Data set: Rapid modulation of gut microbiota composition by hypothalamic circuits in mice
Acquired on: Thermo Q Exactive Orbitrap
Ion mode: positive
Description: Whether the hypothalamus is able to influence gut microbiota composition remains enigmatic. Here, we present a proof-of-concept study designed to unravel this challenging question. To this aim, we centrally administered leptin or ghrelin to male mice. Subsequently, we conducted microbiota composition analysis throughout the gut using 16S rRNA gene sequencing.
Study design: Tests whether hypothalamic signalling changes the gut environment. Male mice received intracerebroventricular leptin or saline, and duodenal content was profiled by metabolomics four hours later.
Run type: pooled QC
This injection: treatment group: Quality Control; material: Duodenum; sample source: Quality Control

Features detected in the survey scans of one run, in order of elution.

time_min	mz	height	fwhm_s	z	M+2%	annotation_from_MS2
7.57	549.320	2.4e6	13	1	-
7.57	427.291	2.3e6	13	-	-	C21H39N4O5+
7.57	118.086	2.2e6	78	-	-
7.57	130.086	1.7e6	69	-	-	C6H12NO2+
7.63	502.293	3.3e6	10	-	-
7.68	161.107	6.2e6	13	1	-
7.68	189.123	2.3e6	13	-	-	C8H17N2O3+
7.68	130.123	1.4e6	16	-	-
7.73	218.139	4.7e7	19	1	1
7.73	231.170	1.4e7	19	1	-
7.73	318.191	4.6e6	13	1	-	CAR 8:1;O2, C15H27NO6 [M+H]+
7.73	478.293	2.9e6	16	-	-
7.73	342.238	1.4e6	16	1	-	diprotin A, C17H31N3O4 [M+H]+
7.79	482.324	3.3e7	10	1	4
7.79	480.308	7.5e6	13	1	-	LPE 18:1, C23H46NO7P [M+H]+
7.79	144.982	3.6e6	26	1	45
7.79	100.076	3.0e6	32	1	-
7.79	263.142	2.2e6	10	1	-	C11H22N2O3S [M+H]+
7.79	316.223	1.9e6	23	1	-	C15H30N3O4+
7.84	160.133	4.2e8	16	1	-	C8H18NO2+
7.84	83.060	1.6e8	36	1	-
7.84	229.154	2.7e7	13	1	1	C11H21N2O3+
7.84	81.045	1.9e7	19	1	2	C4H5N2+
7.84	454.292	1.8e7	10	1	-	LPE 16:0, C21H44NO7P [M+H]+
7.84	495.296	5.3e6	13	1	-	C28H39N4O4+
7.89	160.131	6.2e6	26	-	-	C8H18NO2+
7.89	160.128	3.0e6	13	-	-
7.89	196.097	1.6e6	13	-	-	Tyrosine methyl ester, C10H13NO3 [M+H]+
7.95	207.113	2.1e7	13	-	-	C11H15N2O2+
7.95	114.091	3.9e6	13	1	-	C6H12NO+
8.00	81.045	1.7e7	39	-	-	C4H5N2+
8.00	180.146	3.6e6	10	-	-
8.00	493.281	3.6e6	10	-	-	C28H37N4O4+
8.00	102.091	2.2e6	20	1	-
8.06	834.600	9.3e6	10	1	29	PC 40:6, C48H84NO8P [M+H]+
8.06	766.574	3.1e6	10	-	-
8.06	304.175	1.6e6	10	-	-
8.06	104.071	1.5e6	20	1	-
8.11	810.600	3.5e7	13	1	13	PC 38:4, C46H84NO8P [M+H]+
8.11	806.569	1.6e7	13	-	-	PC 38:6, C46H80NO8P [M+H]+
8.11	808.584	1.2e7	13	1	-
8.11	384.115	2.3e6	13	1	-	C14H18N5O8+
8.17	782.570	1.1e8	13	1	22
8.17	780.553	3.6e6	13	1	-	PC 36:5, C44H78NO8P [M+H]+
8.23	756.553	3.6e6	10	-	-	PC 34:3, C42H78NO8P [M+H]+
8.23	302.207	1.8e6	13	1	-
8.28	83.060	1.2e8	20	-	-
8.28	166.086	6.9e7	16	-	-	Phenylalanine, C9H11NO2 [M+H]+
8.28	786.600	4.4e7	13	1	13	PC 36:2, C44H84NO8P [M+H]+
8.34	758.569	1.4e8	10	1	17	PC 34:2, C42H80NO8P [M+H]+
8.34	176.113	5.0e7	13	-	-
8.34	104.106	4.8e7	13	-	-
8.34	120.081	4.1e7	13	1	-	C8H10N+
8.34	129.105	7.2e6	20	-	-
8.34	734.569	2.6e6	13	-	-
8.39	104.135	2.4e6	10	-	-
8.44	104.136	4.8e6	9	-	-
8.44	60.081	3.7e6	19	1	-
8.44	104.078	3.5e6	16	-	-
8.44	104.102	2.5e6	19	-	-
8.44	182.031	2.2e6	13	-	-
8.50	207.207	2.2e7	9	-	-
8.50	104.111	9.8e6	16	-	-
8.50	104.111	4.6e6	19	-	-
8.50	86.096	4.3e6	16	-	-
8.50	106.111	3.9e6	19	-	-
8.50	104.079	3.9e6	16	-	-
8.50	104.136	3.8e6	19	-	-
8.50	104.113	2.0e6	16	-	-
8.50	332.218	1.5e6	13	-	-
8.55	132.102	5.8e8	13	1	-
8.55	105.110	9.2e7	16	1	-
8.55	133.105	3.8e7	13	1	-
8.55	104.103	9.7e6	16	-	-
8.60	114.066	8.8e7	10	1	1
8.60	204.123	8.0e7	10	1	-	Acetylcarnitine, C9H17NO4 [M+H]+
8.60	139.119	7.6e7	9	-	-
8.60	159.113	4.9e6	10	-	-	C7H15N2O2+
8.60	151.061	3.0e6	32	-	-	C6H7N4O+
8.60	123.055	2.5e6	25	-	-
8.60	373.244	2.0e6	13	-	-
8.60	288.192	1.5e6	13	-	-
8.65	81.045	1.9e7	26	-	-
8.65	95.060	7.5e6	29	-	-	C5H7N2+
8.65	148.133	6.3e6	13	1	-	C7H18NO2+
8.65	130.086	2.9e6	10	-	-
8.65	366.202	2.2e6	22	-	-
8.65	144.982	1.5e6	29	-	-
8.65	813.684	1.5e6	10	1	-
8.71	203.139	1.2e7	13	1	-
8.71	229.154	2.8e6	16	1	-
8.76	139.119	1.3e8	10	-	-
8.76	703.575	7.0e7	10	1	10
8.76	262.165	6.2e6	13	1	-	CAR 5:0;O, C12H23NO5 [M+H]+
8.76	138.116	6.0e6	13	-	-
8.76	92.110	4.0e6	13	-	-
8.82	146.118	8.1e7	13	1	-	C7H16NO2+
8.82	84.064	5.7e6	65	-	-
8.82	160.133	5.6e6	19	1	-	C8H18NO2+
8.82	689.559	5.3e6	13	1	-
8.87	123.055	3.8e6	20	1	-
8.87	90.055	3.2e6	81	1	-
8.87	237.123	2.5e6	10	-	-	C12H17N2O3+
8.87	100.076	1.9e6	26	-	-
8.92	130.086	2.5e7	13	1	-
8.92	284.099	4.7e6	10	-	-	C10H14N5O5+
8.98	520.340	2.0e7	13	1	-	LPC 18:2, C26H50NO7P [M+H]+
8.98	116.107	6.0e6	13	-	-	C6H14NO+
8.98	90.091	5.1e6	10	-	-
9.03	524.371	4.1e7	13	1	5
9.03	90.091	9.2e6	68	-	-
9.03	522.356	8.7e6	13	1	-
9.03	613.282	6.7e6	13	1	-
9.03	84.081	1.4e6	39	-	-
9.09	496.340	2.0e8	13	1	5
9.09	83.060	1.1e8	49	-	-
9.14	494.324	5.1e6	10	1	-
9.20	150.058	7.6e7	13	1	5	Methionine, C5H11NO2S [M+H]+
9.20	156.072	3.6e7	13	-	-
9.20	133.032	6.0e6	13	1	4	C5H9O2S+
9.20	158.068	1.5e6	13	-	-
9.20	155.069	1.5e6	13	-	-
9.25	143.118	5.0e6	13	-	-
9.25	482.360	1.9e6	10	-	-
9.30	146.118	1.5e6	19	-	-	C7H16NO2+
9.36	120.102	7.3e7	19	1	-	C5H14NO2+
9.36	244.093	1.4e7	10	-	-
9.36	112.051	5.4e6	10	1	-
9.36	121.105	3.9e6	19	1	-
9.36	102.091	2.8e6	19	1	-
9.36	261.144	2.1e6	16	1	-	C11H21N2O5+
9.36	334.186	2.0e6	13	1	-	C15H28NO7+
9.36	114.091	2.0e6	26	1	10	C6H12NO+
9.36	318.202	1.5e6	13	-	-
9.41	137.071	2.5e7	10	1	-	1-Methylnicotinamide, C7H9N2O [M]+
9.41	81.045	1.9e7	13	-	-	C4H5N2+
9.47	146.092	5.5e7	10	-	-	4-guanidinobutanoic acid, C5H11N3O2 [M+H]+
9.52	248.149	1.2e7	16	1	1	CAR 4:0;O, C11H21NO5 [M+H]+
9.52	189.123	8.6e6	16	1	-	C8H17N2O3+
9.52	223.108	3.9e6	16	1	-
9.52	161.092	3.0e6	13	-	-
9.52	72.081	1.7e6	23	-	-
9.52	233.149	1.6e6	23	-	-
9.57	148.097	3.2e6	10	-	-
9.57	100.076	2.9e6	55	1	-
9.57	118.081	1.9e6	10	-	-
9.63	118.086	3.8e8	13	1	-
9.63	124.100	7.9e7	13	-	-
9.63	177.102	6.7e7	10	1	-
9.63	160.076	4.5e7	10	1	-
9.63	123.097	3.2e6	13	-	-
9.63	130.086	2.7e6	23	1	-	C6H12NO2+
9.73	260.160	5.1e6	13	1	-	C11H22N3O4+
9.73	345.213	3.5e6	13	1	-
9.73	246.145	2.4e6	13	-	-
9.73	147.076	2.0e6	10	-	-
9.73	316.186	1.7e6	13	1	-
9.79	95.060	8.3e6	51	-	-	C5H7N2+
9.79	219.134	6.2e6	13	1	-
9.79	141.113	5.3e6	48	-	-
9.79	253.118	2.9e6	13	-	-	C12H17N2O4+
9.79	141.066	2.5e6	13	-	-
9.79	221.095	1.9e6	13	-	-	C8H17N2O3S+
9.79	279.134	1.5e6	13	-	-	C14H19N2O4+
9.84	189.123	1.0e7	13	1	-	C8H17N2O3+
9.84	157.097	7.0e6	13	1	-	C7H13N2O2+
9.84	203.139	1.8e6	13	1	-
9.84	158.118	1.7e6	16	-	-
9.90	182.081	1.2e8	10	1	-	Tyrosine, C9H11NO3 [M+H]+
9.90	192.108	2.2e7	10	-	-
9.90	131.082	1.8e7	13	-	-	C5H11N2O2+
9.90	136.076	1.1e7	10	-	-	C8H10NO+
9.90	165.055	8.6e6	10	-	-	C9H9O3+
9.90	76.076	6.8e6	16	-	-
9.90	191.105	1.5e6	10	-	-
9.95	132.102	6.4e7	13	-	-
9.95	139.119	1.1e7	13	-	-
10.00	118.120	3.5e6	9	-	-
10.00	118.051	2.4e6	16	-	-
10.06	118.086	1.6e9	16	1	-
10.06	235.165	7.3e7	13	1	-
10.06	144.102	7.0e6	16	1	-
10.06	140.068	2.5e6	16	-	-
10.11	83.060	8.3e7	29	-	-
10.11	81.045	2.1e7	48	-	-
10.11	138.055	2.0e7	16	1	-	C7H8NO2+
10.11	119.083	5.8e6	13	-	-
10.11	131.118	3.7e6	9	-	-	N-acetylputrescine, C6H14N2O [M+H]+
10.11	118.121	3.4e6	13	-	-
10.11	86.096	1.7e6	19	-	-	C5H12N+
10.11	118.094	1.6e6	16	-	-
10.21	116.071	2.9e8	13	1	-
10.21	122.084	1.5e8	13	-	-
10.21	119.090	1.5e7	10	-	-
10.21	121.081	5.4e6	13	-	-
10.21	90.091	4.6e6	32	-	-
10.21	104.071	3.3e6	9	-	-
10.27	132.102	8.0e7	41	1	-
10.27	81.045	2.2e7	13	-	-
10.27	139.119	1.3e7	44	-	-
